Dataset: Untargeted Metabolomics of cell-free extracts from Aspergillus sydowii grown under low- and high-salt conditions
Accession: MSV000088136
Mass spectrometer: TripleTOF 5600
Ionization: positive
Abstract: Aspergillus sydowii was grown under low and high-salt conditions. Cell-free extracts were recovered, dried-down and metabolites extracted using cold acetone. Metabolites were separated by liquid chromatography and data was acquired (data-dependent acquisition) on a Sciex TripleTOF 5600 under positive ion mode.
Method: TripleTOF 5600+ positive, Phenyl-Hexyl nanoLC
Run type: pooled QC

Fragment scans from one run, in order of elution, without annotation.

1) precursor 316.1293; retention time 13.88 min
316.129,100%
299.133,8%
298.119,40%
288.141,6%
288.133,4%
282.121,9%
280.111,4%
272.141,6%
270.128,7%
253.093,9%
228.176,7%
202.103,3%
195.074,12%
154.073,70%
146.069,6%
133.063,4%
125.067,7%
123.120,5%

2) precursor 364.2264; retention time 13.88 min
364.225,100%
341.259,17%
327.236,13%
324.211,17%
306.149,13%
306.120,23%
302.197,29%
285.182,13%
257.162,50%
250.153,53%
243.149,14%
230.132,14%
216.143,13%
216.117,29%
215.133,19%
202.111,12%
202.104,15%
143.090,30%

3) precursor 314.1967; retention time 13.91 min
314.196,100%
296.099,4%
258.868,5%
258.130,5%
240.116,4%
233.141,3%
216.121,45%
202.115,5%
202.106,13%
189.067,4%
184.130,6%
174.074,11%
162.053,6%
156.067,10%
143.092,8%
123.116,6%
121.083,5%
81.070,4%

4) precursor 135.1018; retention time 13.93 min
89.062,100%
61.031,32%

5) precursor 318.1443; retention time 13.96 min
318.147,100%
301.152,9%
300.135,61%
290.154,6%
255.113,15%
227.121,11%
226.139,12%
219.151,8%
202.111,8%
197.098,14%
176.092,26%
174.132,12%
162.053,31%
156.087,69%
146.070,7%
146.056,17%
133.050,6%
123.123,6%

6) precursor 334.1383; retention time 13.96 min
316.132,16%
302.196,26%
300.144,14%
300.129,16%
299.142,20%
285.204,15%
284.687,18%
284.186,36%
270.046,15%
248.146,18%
203.116,27%
202.108,100%
190.120,19%
162.054,33%
148.041,16%
146.068,16%
143.090,23%
123.115,44%

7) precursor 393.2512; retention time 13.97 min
393.251,100%
375.250,70%
375.139,38%
347.181,43%
347.100,52%
347.066,61%
331.100,48%
285.106,61%
284.687,33%
284.182,57%
272.988,38%
234.169,53%
202.106,73%
177.114,50%
134.090,47%
133.086,61%
89.062,75%
80.057,39%

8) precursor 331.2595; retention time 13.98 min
331.259,100%
313.263,1%
313.244,9%
303.115,2%
285.092,19%
284.198,2%
270.210,11%
270.196,5%
268.999,2%
255.007,1%
226.187,2%
215.138,2%
208.166,1%
143.095,1%
123.116,3%
113.060,1%
106.085,1%
88.077,6%

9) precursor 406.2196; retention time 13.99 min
406.214,100%
389.213,11%
389.183,34%
388.200,9%
342.044,16%
300.051,8%
248.147,5%
206.075,10%
197.128,6%
195.144,12%
195.083,15%
177.105,7%
151.051,23%
133.084,28%
123.119,5%
107.027,12%
89.060,7%
89.056,6%

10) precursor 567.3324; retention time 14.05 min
565.511,8%
485.282,100%
285.182,11%
284.184,31%
243.114,7%
177.110,11%
166.165,5%
133.094,4%
133.085,10%
89.059,11%

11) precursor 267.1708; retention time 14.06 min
267.168,100%
249.183,5%
249.156,3%
249.124,12%
221.194,8%
221.112,8%
207.084,4%
193.097,2%
142.124,32%
98.984,2%

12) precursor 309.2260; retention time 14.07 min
291.202,45%
291.157,61%
272.877,28%
245.149,41%
221.150,89%
202.110,93%
196.092,23%
193.163,23%
193.145,17%
183.113,100%
175.131,88%
165.090,29%
151.076,18%
143.094,17%
117.088,70%
99.081,21%
81.072,19%
59.053,95%

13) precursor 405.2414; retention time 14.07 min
405.236,91%
384.747,14%
334.199,22%
333.865,25%
324.219,30%
323.018,17%
288.856,19%
284.689,21%
284.192,19%
250.156,35%
245.149,25%
243.146,14%
216.120,37%
202.104,100%
190.125,20%
145.053,19%
143.095,29%
123.116,29%

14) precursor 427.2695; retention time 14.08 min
427.267,100%
403.204,7%
402.227,6%
384.732,5%
370.241,10%
369.240,6%
327.215,24%
326.712,9%
285.190,9%
256.144,5%
243.147,6%
216.126,5%
202.108,16%
162.078,6%
143.095,10%
133.085,7%
124.123,5%
123.120,12%

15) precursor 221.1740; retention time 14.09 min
206.171,21%
203.182,18%
203.141,9%
193.159,100%
185.097,21%
175.148,16%
175.112,8%
165.087,7%
163.130,11%
161.094,8%
151.074,30%
147.052,8%
145.121,78%
119.084,7%
111.080,16%
87.082,25%
85.069,8%
69.072,24%

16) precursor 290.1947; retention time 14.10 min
284.185,19%
273.084,9%
272.133,23%
244.179,12%
244.141,8%
244.093,9%
228.118,9%
227.141,20%
216.121,9%
202.147,13%
202.108,51%
197.091,100%
190.980,8%
184.139,8%
155.082,12%
143.094,11%
127.091,11%
123.112,13%

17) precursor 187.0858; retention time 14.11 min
187.087,100%
171.967,4%
171.083,2%
169.118,3%
159.089,2%
159.044,2%
155.109,2%
145.956,9%
142.991,2%
141.958,31%
140.990,6%
130.940,3%
128.951,15%
123.077,2%
116.948,2%
113.962,2%
98.974,2%
89.059,2%

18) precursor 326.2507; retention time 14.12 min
309.229,100%
308.205,10%
308.141,10%
290.054,5%
284.688,7%
284.190,6%
280.033,13%
239.040,6%
233.162,5%
203.112,5%
202.110,17%
193.147,9%
175.136,23%
145.054,7%
143.095,5%
117.090,25%
81.070,5%
59.053,11%

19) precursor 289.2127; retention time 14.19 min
271.205,27%
271.169,8%
271.142,5%
248.013,5%
247.116,5%
215.139,27%
202.111,7%
188.163,95%
187.142,100%
169.125,9%
57.070,4%

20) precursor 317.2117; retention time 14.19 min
299.212,28%
299.188,28%
299.105,33%
299.066,26%
284.188,23%
271.259,81%
271.204,69%
253.198,39%
243.140,24%
229.087,26%
229.071,30%
202.108,100%
197.137,30%
189.126,40%
184.132,29%
145.048,22%
143.096,38%
123.113,32%

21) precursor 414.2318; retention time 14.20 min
414.235,100%
396.235,19%
396.210,50%
368.165,15%
368.108,8%
326.050,17%
285.171,7%
283.057,7%
240.086,9%
224.144,8%
224.125,49%
213.089,57%
202.108,52%
184.134,11%
172.125,9%
145.048,11%
143.093,15%
123.115,7%

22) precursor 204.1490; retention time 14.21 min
204.148,98%
188.983,22%
186.136,13%
158.972,100%
158.150,12%
158.044,9%
158.003,32%
156.141,12%
145.966,23%
134.106,43%
133.103,20%
132.101,18%
130.972,9%
116.962,8%
114.984,16%
102.954,15%
87.100,6%
86.099,18%

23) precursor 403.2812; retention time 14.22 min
202.141,100%
184.131,20%
156.135,32%
132.101,51%
86.098,5%

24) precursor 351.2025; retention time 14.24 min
351.206,43%
333.190,33%
315.185,7%
289.151,4%
245.138,13%
202.104,10%
201.112,100%
193.139,5%
183.099,4%
165.107,3%
123.116,6%

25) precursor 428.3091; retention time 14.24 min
328.688,3%
313.152,5%
263.104,15%
235.108,100%
227.181,3%
217.100,5%
202.144,23%
184.133,4%
175.088,5%
166.085,7%
156.138,7%
133.085,5%
132.101,14%
120.080,8%
89.060,5%

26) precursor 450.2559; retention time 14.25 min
433.219,100%
432.135,8%
345.000,8%
335.143,22%
285.185,15%
227.176,8%
224.143,12%
224.127,30%
223.148,10%
221.138,23%
202.106,15%
195.075,19%
177.110,14%
172.203,8%
151.051,31%
143.093,11%
133.085,17%
89.062,16%

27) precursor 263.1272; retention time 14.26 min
245.145,22%
245.114,15%
245.103,100%
235.138,33%
227.156,18%
227.112,18%
221.064,46%
217.149,24%
217.126,31%
217.096,21%
217.016,37%
212.873,24%
179.068,16%
171.105,23%
139.075,57%
139.037,92%
123.084,20%
121.029,21%

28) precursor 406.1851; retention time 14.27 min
406.188,100%
388.191,9%
388.168,7%
342.176,3%
308.158,6%
284.184,3%
264.148,5%
228.182,8%
227.172,6%
224.090,23%
206.081,91%
205.047,7%

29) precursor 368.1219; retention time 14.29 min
345.117,8%
345.098,4%
333.202,10%
327.100,100%
299.105,13%
283.110,36%
281.100,7%
253.017,4%
227.177,3%
227.051,3%
216.124,4%
209.167,4%
202.102,18%

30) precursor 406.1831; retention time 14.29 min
406.188,100%
388.202,3%
388.167,7%
388.144,11%
319.059,4%
308.145,4%
289.213,3%
280.154,3%
228.182,9%
227.186,4%
227.177,9%
224.090,26%
213.123,3%
206.081,89%
205.045,6%
202.107,4%
162.063,5%
161.057,5%

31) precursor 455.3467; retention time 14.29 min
229.181,60%
228.179,100%
227.174,66%
200.186,7%
183.157,5%
182.155,6%

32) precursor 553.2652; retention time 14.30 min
525.286,6%
525.265,25%
507.284,31%
507.252,100%
505.251,3%
450.189,7%
327.100,46%
326.114,3%
309.092,3%
283.116,9%
227.177,13%

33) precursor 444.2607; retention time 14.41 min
444.259,100%
427.183,1%
426.220,1%
298.196,2%
256.155,1%
242.155,1%
230.166,1%
230.139,22%
216.125,21%
202.109,2%
190.104,1%
176.091,1%
168.167,1%
159.067,2%
136.065,1%
123.118,2%

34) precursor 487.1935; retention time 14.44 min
487.193,56%
470.179,31%
470.155,23%
444.212,34%
444.191,40%
427.179,18%
412.165,81%
395.127,22%
367.136,21%
324.143,29%
261.160,32%
257.136,100%
240.106,57%
229.138,22%
214.135,22%
213.058,39%
200.116,20%
182.103,58%

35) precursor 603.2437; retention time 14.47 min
603.236,38%
528.254,11%
528.203,69%
487.205,15%
470.169,100%
444.189,51%
430.198,10%
430.175,49%
413.151,39%
373.189,21%
369.164,10%
298.152,20%
275.156,14%
258.121,23%
240.110,69%
213.055,19%
200.117,12%
149.101,11%

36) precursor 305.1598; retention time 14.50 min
305.159,100%
269.225,3%
268.910,5%
261.142,5%
259.150,7%
217.115,7%
202.101,4%
199.073,2%
173.086,3%
173.078,15%
173.072,2%
170.107,6%
155.076,14%
143.089,7%
130.063,8%
111.041,5%

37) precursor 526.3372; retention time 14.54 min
354.092,8%
300.172,100%
227.170,5%
132.080,4%
130.066,60%

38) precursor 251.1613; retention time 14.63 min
251.158,96%
233.135,100%
215.141,13%
209.086,6%
209.074,9%
205.138,8%
205.098,11%
205.069,7%
193.120,37%
187.151,15%
187.105,6%
177.123,6%
175.112,6%
173.101,6%
149.025,19%
139.039,25%
129.068,8%
121.028,8%

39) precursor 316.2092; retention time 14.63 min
316.209,100%
298.199,8%
298.157,38%
298.090,5%
270.158,5%
270.047,8%
253.107,8%
250.160,5%
245.151,4%
229.044,5%
224.057,5%
216.124,34%
204.095,4%
202.107,15%
190.090,5%
156.065,9%
145.052,4%
123.113,5%

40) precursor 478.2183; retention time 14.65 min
478.219,100%
159.076,2%
145.052,6%
120.057,39%
89.066,5%

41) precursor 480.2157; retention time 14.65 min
480.217,100%
355.245,6%
123.113,9%
122.057,56%
121.060,7%
120.051,6%
89.059,2%

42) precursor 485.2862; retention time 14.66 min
485.290,100%
481.277,2%
438.289,2%
438.253,2%
437.228,2%
427.222,1%
395.287,3%
393.204,2%
385.195,27%
349.185,1%
345.175,5%
259.157,1%
247.108,1%
202.114,3%
184.170,1%
184.132,2%
133.083,1%
89.062,3%

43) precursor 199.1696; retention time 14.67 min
199.167,72%
181.149,4%
181.130,4%
171.113,6%
171.079,13%
158.038,4%
157.982,5%
157.977,7%
157.064,4%
111.117,100%
111.044,9%
69.072,29%

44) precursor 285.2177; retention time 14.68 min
285.220,100%
268.986,5%
268.963,2%
267.215,3%
267.166,2%
266.999,1%
249.187,4%
228.123,6%
211.142,5%
202.106,7%
197.129,1%
188.166,16%
185.129,2%
183.152,3%
183.141,3%
152.110,1%
123.115,2%
70.066,14%

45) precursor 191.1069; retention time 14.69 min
191.104,100%
173.131,4%
173.100,82%
145.101,21%
133.064,50%
131.082,9%
121.065,18%
105.031,3%
91.053,8%
71.051,7%

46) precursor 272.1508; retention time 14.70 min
272.153,48%
254.175,8%
254.135,7%
254.106,6%
237.135,3%
231.052,3%
231.034,19%
227.031,18%
213.074,3%
140.107,100%
124.121,5%

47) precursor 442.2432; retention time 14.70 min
442.246,100%
298.203,1%
254.128,1%
228.126,39%
216.121,22%
188.094,1%
176.101,1%
171.064,3%
159.066,2%
133.052,2%
123.116,3%

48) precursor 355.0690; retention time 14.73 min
355.070,100%
337.252,2%
319.198,3%
285.176,2%
285.011,3%
281.056,1%
266.999,43%
202.105,5%
143.096,4%
123.128,1%
123.112,1%
73.052,1%
73.045,3%

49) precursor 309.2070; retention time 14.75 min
291.216,9%
291.192,34%
280.136,4%
273.184,17%
221.159,35%
202.110,34%
193.138,4%
183.113,100%
135.083,12%

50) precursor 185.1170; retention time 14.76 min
185.119,83%
167.146,6%
149.098,8%
143.962,15%
139.112,100%
131.088,11%
121.102,56%
115.960,5%
114.958,7%
111.119,6%
99.970,5%
97.103,16%
97.068,7%
95.086,8%
93.072,15%
81.072,10%
79.057,7%
69.072,13%

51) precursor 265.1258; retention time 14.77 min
247.190,39%
247.120,100%
245.182,14%
245.166,32%
230.148,17%
229.097,24%
223.073,25%
219.156,61%
219.094,13%
217.140,85%
205.069,84%
179.047,20%
175.119,12%
175.106,11%
145.098,11%
145.068,16%
143.082,12%
105.033,21%

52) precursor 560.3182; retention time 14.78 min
560.313,14%
519.206,62%
519.177,28%
514.213,10%
514.192,16%
317.100,5%
317.067,5%
300.192,19%
300.171,100%
282.128,7%
261.174,5%
261.161,31%
259.043,29%
241.041,47%
159.015,7%
130.070,37%
130.063,25%

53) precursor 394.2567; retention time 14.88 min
394.255,47%
376.253,11%
376.164,7%
353.048,10%
323.206,5%
285.176,5%
284.187,12%
258.159,8%
250.218,100%
245.164,7%
245.130,5%
236.164,7%
227.135,7%
202.110,14%
193.143,8%
184.130,10%
157.099,5%
143.097,7%

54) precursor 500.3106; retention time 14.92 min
500.317,8%
483.271,14%
465.270,53%
421.240,12%
408.047,4%
387.180,5%
377.229,3%
377.220,13%
333.190,27%
289.165,24%
271.157,3%
245.135,30%
239.149,4%
201.112,100%
157.089,3%

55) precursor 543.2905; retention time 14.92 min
543.294,21%
525.368,8%
502.241,10%
497.217,5%
461.182,4%
399.300,8%
381.112,7%
283.141,100%
261.163,19%
233.159,12%
89.059,4%

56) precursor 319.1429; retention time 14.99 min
319.143,75%
301.222,3%
301.161,12%
301.126,4%
273.132,100%
261.159,17%
255.130,3%
220.144,4%
217.138,6%
217.076,4%
202.100,6%
188.045,22%
160.049,6%
157.044,4%
145.044,3%

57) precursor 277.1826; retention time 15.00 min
277.180,100%
259.186,8%
259.172,2%
259.154,2%
259.136,2%
242.092,2%
231.173,23%
231.150,2%
231.113,2%
219.149,2%
217.138,3%
213.173,3%
213.164,4%
173.012,4%
167.102,3%
153.123,2%
147.107,2%
123.083,4%

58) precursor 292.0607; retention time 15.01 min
275.031,27%
274.192,25%
274.153,36%
257.107,16%
256.164,14%
246.121,25%
243.150,15%
234.154,10%
234.019,100%
229.096,11%
228.159,21%
227.137,11%
204.029,18%
188.982,79%
188.010,40%
166.053,12%
160.018,10%
158.974,33%

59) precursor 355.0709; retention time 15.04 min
355.070,100%
339.120,2%
339.037,2%
337.176,2%
337.133,3%
319.233,3%
309.077,2%
285.011,4%
284.189,3%
281.068,2%
273.068,2%
272.898,2%
267.129,4%
266.998,31%
248.995,2%
202.109,3%
202.097,2%
73.050,3%

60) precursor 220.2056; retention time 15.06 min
220.208,55%
205.158,100%
204.143,17%
185.113,10%
174.104,5%
174.091,5%
160.126,7%
136.116,8%
123.108,8%

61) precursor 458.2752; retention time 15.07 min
458.273,100%
440.240,1%
298.210,1%
286.190,1%
284.187,1%
272.112,1%
258.170,24%
244.155,7%
228.110,1%
223.094,1%
216.121,12%
213.079,1%
202.106,4%
201.112,2%
184.135,1%
123.127,1%
123.116,3%
81.066,1%

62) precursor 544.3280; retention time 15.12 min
527.319,5%
526.313,19%
509.307,23%
509.281,27%
465.259,13%
289.166,38%
289.144,14%
284.144,14%
245.130,34%
201.111,100%
177.117,11%
133.083,5%
89.062,4%

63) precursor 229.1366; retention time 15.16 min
229.135,100%
212.130,6%
211.160,2%
211.131,3%
211.096,3%
187.990,2%
184.135,13%
183.096,3%
183.055,5%
182.965,3%
159.958,2%
155.103,8%
141.957,4%
141.093,2%
138.975,2%
137.100,2%
123.090,3%
119.084,2%

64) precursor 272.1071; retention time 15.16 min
272.106,100%
213.059,37%
177.106,1%
165.089,5%
149.095,23%
122.003,3%
121.099,5%

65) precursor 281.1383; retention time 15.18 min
281.142,100%
263.167,23%
263.125,18%
245.153,26%
235.027,14%
207.144,11%
207.094,9%
202.107,7%
188.984,6%
151.029,10%
150.025,16%
135.080,90%
129.055,29%
128.057,6%
107.084,13%
91.041,16%
85.026,17%
61.031,13%

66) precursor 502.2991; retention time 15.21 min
502.301,100%
484.294,6%
287.109,9%
272.147,7%
258.178,5%
258.163,4%
246.135,76%
189.079,4%
123.116,3%

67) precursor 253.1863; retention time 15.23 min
253.189,100%
235.191,5%
235.183,5%
235.169,13%
235.134,10%
225.116,4%
220.175,5%
217.150,6%
208.182,6%
207.082,5%
207.064,4%
197.124,3%
197.114,7%
189.079,10%
179.146,4%
165.062,4%
151.110,4%
141.050,5%

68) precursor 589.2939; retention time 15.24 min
589.290,100%
401.193,4%
375.176,50%
335.145,4%
328.178,6%
216.123,17%
202.109,6%
201.112,2%
123.117,2%

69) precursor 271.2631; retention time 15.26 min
271.267,100%
254.120,20%
253.178,18%
253.145,13%
253.119,12%
253.093,14%
235.125,23%
229.221,44%
229.086,15%
225.073,73%
225.033,11%
217.123,17%
207.144,12%
201.056,7%
189.126,15%
183.053,8%
169.014,9%
151.071,9%

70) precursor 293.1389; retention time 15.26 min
293.135,100%
275.218,10%
275.203,54%
275.150,23%
275.119,4%
257.111,8%
247.130,19%
247.080,7%
229.120,14%
215.110,5%
211.122,7%
202.104,5%
173.085,4%
163.107,4%
153.090,96%
147.076,7%
135.080,20%
107.083,5%

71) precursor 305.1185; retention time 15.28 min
287.208,20%
287.166,73%
284.194,30%
259.165,23%
259.131,50%
217.157,39%
202.108,52%
199.074,39%
189.126,52%
177.095,29%
177.058,36%
170.072,44%
169.065,25%
156.063,32%
156.052,40%
155.048,100%
141.036,67%
97.008,21%

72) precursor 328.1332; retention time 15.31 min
328.131,100%
310.121,23%
297.121,5%
293.172,2%
246.150,2%
239.026,2%
213.061,7%
202.099,1%
184.127,1%
178.028,9%
165.090,1%
160.015,19%
159.115,1%
149.093,5%
121.100,2%
57.071,1%

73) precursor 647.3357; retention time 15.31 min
647.338,100%
600.349,3%
459.239,2%
433.216,52%
393.180,2%
386.219,4%
298.208,3%
216.123,13%
202.105,5%
123.115,2%

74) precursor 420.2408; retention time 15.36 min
402.281,42%
323.160,47%
294.203,18%
252.154,34%
232.144,16%
206.121,100%
123.121,27%
123.114,12%
86.111,10%
